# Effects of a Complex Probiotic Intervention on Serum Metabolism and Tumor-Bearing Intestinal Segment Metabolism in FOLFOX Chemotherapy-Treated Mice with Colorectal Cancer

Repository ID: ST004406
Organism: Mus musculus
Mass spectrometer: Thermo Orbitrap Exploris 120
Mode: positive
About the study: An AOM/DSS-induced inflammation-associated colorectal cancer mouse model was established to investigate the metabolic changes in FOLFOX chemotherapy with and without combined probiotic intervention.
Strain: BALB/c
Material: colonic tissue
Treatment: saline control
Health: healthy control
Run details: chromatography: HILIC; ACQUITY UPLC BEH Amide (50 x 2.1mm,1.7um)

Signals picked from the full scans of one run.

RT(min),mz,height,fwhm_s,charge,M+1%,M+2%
0.91,125.038,1.7e6,4,-,-,-
0.91,423.214,1.5e6,5,1,21,7
0.91,201.087,1.4e6,4,1,9,-
0.91,485.287,1.1e6,15,1,25,-
0.91,262.139,7.3e5,5,-,-,-
0.91,240.095,6.3e5,4,-,-,-
0.91,313.154,4.5e5,7,1,20,-
0.91,371.229,4.3e5,13,-,-,-
0.91,375.213,3.7e5,6,-,-,-
0.91,391.188,3.7e5,5,-,-,-
0.91,356.104,3.4e5,5,-,-,-
0.91,316.284,3.1e5,6,-,-,-
0.91,361.208,2.9e5,12,-,-,-
0.92,407.240,2.3e6,5,1,24,-
0.92,288.155,1.5e6,6,1,14,-
0.92,137.046,9.9e5,12,-,-,-
0.92,400.342,6.6e5,19,1,26,-
0.92,467.277,6.6e5,15,1,24,-
0.92,256.069,3.6e5,5,-,-,-
0.92,523.243,3.5e5,13,-,-,-
0.92,142.035,2.6e5,21,-,-,-
0.92,104.992,2.5e5,17,-,-,-
0.92,449.266,2.0e5,11,-,-,-
0.92,530.345,1.8e5,14,-,-,-
0.92,313.273,1.8e5,15,-,-,-
0.93,140.002,9.1e5,17,-,-,-
0.93,355.248,7.5e5,6,1,22,-
0.93,507.269,4.4e5,15,1,24,-
0.93,183.061,4.0e5,17,-,-,-
0.93,304.284,3.7e5,3,-,-,-
0.93,200.996,3.2e5,37,-,-,-
0.93,310.137,3.0e5,6,-,-,-
0.94,170.092,1.4e6,10,-,-,-
0.94,157.170,3.7e5,6,-,-,-
0.94,326.111,3.1e5,6,-,-,-
0.94,305.085,3.1e5,7,-,-,-
0.94,167.048,2.6e5,20,-,-,-
0.94,212.103,1.9e5,6,-,-,-
0.94,158.972,1.8e5,15,-,-,-
0.96,186.221,3.0e6,9,1,13,-
0.97,151.061,1.3e6,7,1,6,-
0.97,283.103,5.9e5,7,-,-,-
0.97,186.076,5.6e5,10,-,-,-
0.97,321.059,4.8e5,7,1,12,-
0.97,138.055,3.0e5,8,-,-,-
0.97,124.024,3.0e5,18,-,-,-
0.97,107.967,2.9e5,9,-,-,-
0.97,72.081,2.8e5,26,-,-,-
0.97,494.361,2.5e5,15,1,31,-
0.98,188.201,6.8e5,5,-,-,-
0.98,123.941,2.7e5,9,-,-,-
0.98,139.915,2.5e5,8,-,-,-
0.98,168.025,2.5e5,13,-,-,-
0.98,369.153,2.1e5,6,-,-,-
0.98,188.176,2.0e5,17,-,-,-
0.98,353.180,2.0e5,6,-,-,-
0.98,157.097,1.9e5,6,-,-,-
0.99,244.129,1.4e6,3,1,10,-
0.99,492.345,9.7e5,15,1,30,-
0.99,181.028,9.0e5,25,1,9,-
0.99,199.999,5.3e5,15,-,-,-
0.99,113.046,3.1e5,23,-,-,-
0.99,184.003,2.7e5,15,-,-,-
0.99,210.087,2.3e5,10,-,-,-
0.99,120.055,1.9e5,15,-,-,-
1.00,150.112,1.9e6,5,1,7,3
1.00,165.051,1.7e6,21,-,-,-
1.00,272.160,1.4e6,9,1,13,-
1.00,199.001,7.1e5,35,-,-,-
1.00,184.928,2.4e5,11,-,-,-
1.00,202.216,2.0e5,5,-,-,-
1.00,334.155,2.0e5,3,-,-,-
1.01,140.118,5.4e5,29,-,-,-
1.01,158.165,4.4e5,21,-,-,-
1.01,310.116,2.4e5,7,-,-,-
1.02,162.066,5.5e5,17,-,-,-
1.02,222.020,2.4e5,5,-,-,-
1.02,206.046,1.9e5,4,-,-,-
1.03,232.129,1.2e6,3,-,-,-
1.03,184.064,1.2e6,5,1,6,-
1.03,375.130,7.0e5,7,1,17,-
1.03,270.085,5.5e5,3,-,-,-
1.03,254.111,5.4e5,3,-,-,-
1.03,279.170,2.1e5,13,-,-,-
1.03,139.050,2.0e5,4,-,-,-
1.03,168.954,2.0e5,11,-,-,-
1.03,300.253,1.9e5,9,-,-,-
1.03,348.311,1.8e5,3,-,-,-
1.05,466.329,1.3e6,12,1,26,5
1.05,96.922,3.7e5,4,-,-,-
1.05,464.314,2.9e5,13,-,-,-
1.05,80.948,2.6e5,4,-,-,-
1.05,112.896,2.5e5,5,-,-,-
1.06,136.062,1.7e6,6,1,5,-
1.06,156.984,2.6e5,7,-,-,-
1.06,438.298,2.1e5,11,-,-,-
1.06,250.093,1.9e5,5,-,-,-
1.07,79.230,3.6e5,2,-,-,-
1.07,79.008,3.2e5,2,-,-,-
1.07,79.452,2.7e5,2,-,-,-
1.07,111.091,2.5e5,32,-,-,-
1.08,741.099,6.6e5,10,-,-,-
1.08,739.101,5.8e5,9,-,-,-
1.08,735.993,5.5e5,13,-,-,-
1.08,743.096,4.7e5,11,-,-,-
1.08,718.021,3.7e5,12,-,-,-
1.08,737.990,3.4e5,9,-,-,-
1.08,730.002,3.3e5,11,-,-,-
1.08,716.024,3.2e5,9,-,-,-
1.08,232.044,3.2e5,7,-,-,-
1.08,745.093,3.0e5,9,-,-,-
1.08,737.104,2.9e5,9,-,-,-
1.08,230.046,2.4e5,8,-,-,-
1.08,410.326,2.3e5,7,-,-,-
1.09,86.060,9.2e5,34,-,-,-
1.09,733.996,8.0e5,9,-,-,-
1.09,731.999,6.3e5,9,-,-,-
1.09,79.674,3.6e5,3,-,-,-
1.09,720.018,2.7e5,9,-,-,-
1.10,236.113,8.3e5,7,1,10,-
1.10,204.086,5.0e5,7,-,-,-
1.10,78.786,4.3e5,3,-,-,-
1.10,603.066,2.9e5,6,1,61,-
1.10,262.103,2.8e5,5,-,-,-
1.10,675.093,1.8e5,5,1,67,-
1.11,285.047,2.8e6,7,-,-,-
1.11,287.044,1.8e6,7,-,-,-
1.11,113.034,1.3e6,5,-,-,-
1.11,245.077,1.1e6,5,1,11,-
1.11,552.060,8.4e5,7,-,-,-
1.11,660.063,7.4e5,7,-,-,-
1.11,554.057,7.4e5,7,1,50,35
1.11,658.066,7.1e5,6,-,-,-
1.11,553.058,6.9e5,7,-,-,-
1.11,605.063,6.1e5,6,1,41,87
1.11,873.075,5.8e5,18,-,-,-
1.11,551.061,5.1e5,7,-,-,-
1.11,550.063,4.1e5,7,-,-,-
1.11,609.057,3.2e5,6,1,18,37
1.11,344.041,2.9e5,8,-,-,-
1.11,664.058,2.4e5,6,-,-,-
1.12,340.047,3.0e6,12,-,-,-
1.12,177.043,2.4e6,11,-,-,-
1.12,179.040,2.4e6,11,-,-,-
1.12,707.076,2.2e6,10,1,7,-
1.12,336.053,1.9e6,9,-,-,-
1.12,283.050,1.8e6,7,-,-,-
1.12,721.055,1.2e6,11,1,7,27
1.12,342.044,1.2e6,14,-,-,-
1.12,79.230,9.8e5,8,-,-,-
1.12,444.056,9.1e5,9,1,20,104
1.12,499.057,9.1e5,6,-,-,-
1.12,79.008,8.5e5,8,-,-,-
1.12,84.081,8.2e5,10,-,-,-
1.12,79.452,7.9e5,8,-,-,-
1.12,497.060,6.8e5,7,1,10,-
1.12,501.054,6.7e5,7,-,-,-
1.12,391.053,6.7e5,7,-,-,-
1.12,448.050,6.4e5,9,-,-,-
1.12,393.050,6.4e5,6,-,-,-
1.12,662.060,5.7e5,6,-,-,-
1.12,874.073,5.7e5,18,1,82,65
1.12,289.041,5.4e5,7,-,-,-
1.12,872.076,4.6e5,18,-,-,-
1.12,871.077,4.1e5,8,-,-,-
1.12,656.069,4.0e5,7,-,-,-
1.12,395.047,3.2e5,7,-,-,-
1.12,442.059,3.1e5,9,-,-,-
1.12,503.051,3.0e5,9,-,-,-
1.12,450.048,2.7e5,9,-,-,-
1.12,495.063,2.4e5,9,-,-,-
1.12,870.079,2.1e5,9,-,-,-
1.12,447.051,1.9e5,5,-,-,-
1.12,339.047,1.9e5,10,-,-,-
1.12,286.103,1.9e5,7,-,-,-
1.13,389.056,2.7e5,7,-,-,-
1.18,257.113,2.4e5,5,-,-,-
1.18,739.988,1.8e5,11,-,-,-
1.19,210.134,7.0e5,8,-,-,-
1.19,551.320,2.8e5,6,-,-,-
1.19,817.076,2.5e5,13,-,-,-
1.20,529.338,1.5e6,5,1,32,-
1.20,1192.092,1.1e6,11,-,-,-
1.20,1194.089,1.0e6,11,1,26,91
1.20,154.073,4.7e5,7,-,-,-
1.20,200.078,4.3e5,5,-,-,-
1.20,160.061,3.3e5,8,-,-,-
1.20,821.070,3.2e5,14,-,-,-
1.21,1190.095,6.0e5,11,-,-,-
1.21,178.072,3.7e5,8,-,-,-
1.21,567.143,3.5e5,5,-,-,-
1.21,570.457,2.4e5,19,-,-,-
1.21,1114.584,2.2e5,13,1,88,46
1.21,200.054,1.9e5,6,-,-,-
1.22,311.040,1.0e6,7,1,16,-
1.22,819.072,3.3e5,13,-,-,-
1.22,1188.096,2.8e5,11,-,-,-
1.22,168.051,2.6e5,5,-,-,-
1.22,409.123,2.4e5,4,-,-,-
1.22,251.101,1.9e5,5,-,-,-
1.22,467.069,1.9e5,5,-,-,-
1.23,1198.083,6.5e5,11,-,-,-
1.23,212.958,4.2e5,7,-,-,-
1.23,227.125,2.8e5,5,-,-,-
1.23,160.024,2.6e5,6,-,-,-
1.23,823.067,2.5e5,9,-,-,-
1.23,170.092,2.5e5,7,-,-,-
1.23,540.446,2.5e5,43,-,-,-
1.23,496.420,2.5e5,35,-,-,-
1.23,175.999,2.4e5,5,-,-,-
1.23,136.038,2.0e5,7,-,-,-
1.23,510.451,1.9e5,9,-,-,-
1.24,404.142,2.2e6,5,1,17,-
1.24,119.035,1.6e6,8,1,7,-
1.24,137.057,1.5e6,7,-,-,-
1.24,139.050,1.2e6,7,-,-,-
1.24,196.984,6.6e5,7,-,-,-
1.24,181.009,6.3e5,7,-,-,-
1.24,115.063,5.3e5,6,-,-,-
1.24,183.101,2.2e5,8,-,-,-
1.24,505.037,2.1e5,6,-,-,-
1.24,512.415,1.8e5,8,-,-,-
1.24,211.996,1.8e5,5,-,-,-
1.26,110.035,4.7e5,9,-,-,-
1.26,248.124,3.6e5,4,-,-,-
1.26,438.379,1.8e5,63,1,39,-
1.27,286.080,3.1e5,4,-,-,-
1.27,227.970,2.2e5,7,-,-,-
1.27,394.147,1.8e5,5,-,-,-
1.28,88.112,1.1e6,4,-,-,-
1.28,137.062,4.1e5,4,-,-,-
1.28,258.108,3.8e5,6,-,-,-
1.29,1193.088,2.4e5,11,-,-,-
1.30,137.006,2.6e5,11,-,-,-
1.31,137.034,5.4e5,2,-,-,-
1.33,128.143,3.9e5,9,-,-,-
1.37,180.032,1.2e6,3,-,-,-
1.37,181.037,9.3e5,3,-,-,-
1.37,78.786,2.8e5,5,-,-,-
1.37,556.054,2.2e5,7,-,-,-
1.37,232.044,2.2e5,5,-,-,-
1.37,173.085,2.1e5,50,-,-,-
1.38,279.170,3.0e6,3,1,15,-
1.38,239.106,2.0e6,3,-,-,-
1.38,139.050,1.7e6,3,1,6,-
1.38,735.993,9.5e5,4,-,-,-
1.38,741.098,8.8e5,3,-,-,-
1.38,731.999,8.3e5,4,-,-,-
1.38,739.101,6.8e5,3,-,-,-
1.38,743.096,6.3e5,3,-,-,-
1.38,718.021,5.7e5,3,-,-,-
1.38,504.404,5.0e5,6,1,39,-
1.38,737.990,4.7e5,4,-,-,-
1.38,121.039,4.7e5,3,-,-,-
1.38,716.024,4.6e5,4,-,-,-
1.38,154.072,4.2e5,3,-,-,-
1.38,745.093,3.9e5,3,-,-,-
1.38,737.104,3.8e5,3,-,-,-
1.38,720.019,3.7e5,4,-,-,-
1.38,331.205,3.0e5,3,-,-,-
1.38,722.016,2.7e5,3,-,-,-
1.38,220.096,2.7e5,3,-,-,-
1.38,466.389,2.7e5,7,-,-,-
1.38,337.237,2.3e5,3,-,-,-
1.38,137.004,2.2e5,7,-,-,-
1.38,739.988,2.2e5,3,-,-,-
1.38,343.005,2.1e5,3,-,-,-
1.38,714.027,2.1e5,3,-,-,-
1.38,742.084,1.8e5,5,-,-,-
1.39,250.104,1.3e6,4,1,10,-
1.39,733.996,1.0e6,4,-,-,-
1.39,343.295,9.8e5,5,1,22,-
1.39,295.066,9.8e5,4,-,-,-
1.39,482.422,8.9e5,5,1,38,-
1.39,530.287,5.4e5,6,1,26,-
1.39,302.088,5.4e5,18,1,16,-
1.39,724.527,5.0e5,15,-,-,-
1.39,210.135,4.5e5,7,-,-,-
1.39,730.002,4.1e5,4,-,-,-
1.39,311.040,4.0e5,3,-,-,-
1.39,554.287,3.7e5,6,1,30,-
1.39,468.325,2.7e5,6,-,-,-
1.39,464.373,2.4e5,7,1,34,-
1.39,738.087,2.3e5,3,-,-,-
1.39,183.101,2.2e5,7,-,-,-
1.39,740.086,2.1e5,4,-,-,-
1.40,533.325,1.8e6,3,1,30,-
1.40,480.405,1.2e6,7,1,31,-
1.40,362.121,7.4e5,5,-,-,-
1.40,748.528,4.7e5,13,1,53,-
1.40,652.337,4.6e5,3,1,34,-
1.40,538.281,3.9e5,3,-,-,-
1.40,516.299,3.4e5,3,-,-,-
1.40,752.558,3.4e5,14,1,45,-
1.40,554.255,3.3e5,3,-,-,-
1.40,561.356,3.2e5,3,-,-,-
1.40,137.058,3.2e5,9,-,-,-
1.40,208.071,3.0e5,5,-,-,-
1.40,127.073,2.7e5,5,-,-,-
1.40,480.277,2.7e5,3,-,-,-
1.40,806.568,2.6e5,13,-,-,-
1.40,776.557,1.8e5,15,-,-,-
1.40,498.288,1.8e5,3,-,-,-
1.41,476.373,2.8e6,7,1,32,-
1.41,456.405,1.8e6,8,1,29,6
1.41,472.342,1.4e6,8,1,32,-
1.41,478.389,1.2e6,7,1,31,-
1.41,440.373,1.1e6,9,1,28,-
1.41,258.145,5.5e5,8,-,-,-
1.41,196.983,4.6e5,5,-,-,-
1.41,181.009,4.4e5,6,-,-,-
1.41,750.542,4.0e5,14,1,42,-
1.41,231.076,3.1e5,4,-,-,-
1.41,339.141,2.3e5,4,-,-,-
1.41,212.957,1.9e5,5,-,-,-
1.42,162.066,1.0e6,19,-,-,-
1.42,264.038,7.8e5,7,-,-,-
1.42,291.049,7.2e5,6,1,12,-
1.42,248.064,7.0e5,7,-,-,-
1.42,162.055,5.8e5,7,-,-,-
1.42,140.118,4.9e5,23,-,-,-
1.42,156.984,3.9e5,17,-,-,-
1.42,248.124,2.7e5,7,-,-,-
1.42,725.528,2.3e5,11,-,-,-
1.42,352.165,2.2e5,5,-,-,-
1.42,280.127,1.8e5,7,-,-,-
1.43,70.029,4.9e5,22,-,-,-
1.43,297.126,4.5e5,4,-,-,-
1.43,87.055,4.4e5,22,-,-,-
1.43,125.071,3.9e5,25,-,-,-
1.43,80.948,3.8e5,15,-,-,-
1.43,474.358,3.5e5,10,-,-,-
1.43,275.075,3.3e5,6,-,-,-
1.43,173.071,2.9e5,24,-,-,-
1.43,257.124,2.4e5,8,-,-,-
1.45,353.232,1.3e6,8,1,21,-
1.45,334.100,6.7e5,4,-,-,-
1.45,409.199,5.8e5,7,1,26,-
1.45,393.224,5.1e5,8,1,23,-
1.45,170.092,4.6e5,15,-,-,-
1.45,416.300,3.8e5,8,-,-,-
1.45,296.100,3.1e5,7,-,-,-
1.45,110.071,2.7e5,25,-,-,-
1.46,269.095,5.8e5,7,-,-,-
1.46,96.922,5.7e5,14,-,-,-
1.46,112.896,4.6e5,13,-,-,-
1.46,156.040,4.1e5,4,-,-,-
1.46,236.018,3.8e5,7,-,-,-
1.46,220.044,3.2e5,4,-,-,-
1.46,438.358,3.1e5,10,1,29,-
1.46,284.983,2.3e5,5,-,-,-
1.46,100.076,2.0e5,22,-,-,-
1.46,774.542,2.0e5,13,-,-,-
1.46,98.919,1.9e5,11,-,-,-
1.47,306.965,9.8e5,5,1,9,10
1.47,264.053,9.5e5,5,-,-,-
1.47,442.389,4.8e5,10,1,30,-
1.47,290.991,4.8e5,5,-,-,-
1.47,269.009,4.8e5,5,-,-,-
1.47,122.081,4.7e5,23,-,-,-
1.47,322.938,3.9e5,5,-,-,-
1.47,169.076,3.1e5,24,-,-,-
1.47,314.066,3.0e5,5,-,-,-
1.47,203.015,2.2e5,5,-,-,-
1.48,452.373,3.3e6,10,1,29,-
1.48,113.046,3.6e5,15,-,-,-
1.48,190.050,3.2e5,4,-,-,-
1.48,330.041,2.2e5,4,-,-,-
1.48,365.134,2.0e5,7,-,-,-
1.49,450.359,3.5e6,10,1,31,-
1.49,494.361,8.2e5,7,1,33,-
1.49,341.122,6.0e5,5,-,-,-
1.49,325.148,4.5e5,5,-,-,-
1.49,303.166,4.3e5,5,-,-,-
1.49,99.055,4.2e5,23,-,-,-
1.49,470.326,2.5e5,9,1,42,-
1.49,381.224,2.0e5,5,-,-,-
1.50,74.060,3.0e5,23,-,-,-
1.50,187.068,2.0e5,5,-,-,-
1.51,164.057,8.4e5,8,-,-,-
1.53,126.066,4.3e5,9,-,-,-
1.55,171.028,3.0e6,6,1,4,7
1.55,90.066,1.2e6,5,-,-,-
1.55,271.092,8.9e5,6,1,12,-
1.55,412.342,7.9e5,11,1,27,-
1.55,446.326,5.9e5,9,1,27,-
1.55,189.066,2.5e5,17,-,-,-
1.55,193.145,1.8e5,21,-,-,-
1.55,156.051,1.8e5,6,-,-,-
1.56,414.358,2.4e6,9,1,29,4
1.56,265.154,1.6e6,4,1,16,-
1.56,468.345,8.1e5,5,1,26,-
1.56,478.329,7.6e5,7,1,29,-
1.56,201.937,5.5e5,5,-,-,-
1.56,216.098,5.4e5,5,-,-,-
1.56,185.963,5.3e5,5,-,-,-
1.56,123.988,4.3e5,5,-,-,-
1.56,217.911,3.5e5,4,-,-,-
1.56,400.297,2.5e5,8,-,-,-
1.56,148.039,2.2e5,23,-,-,-
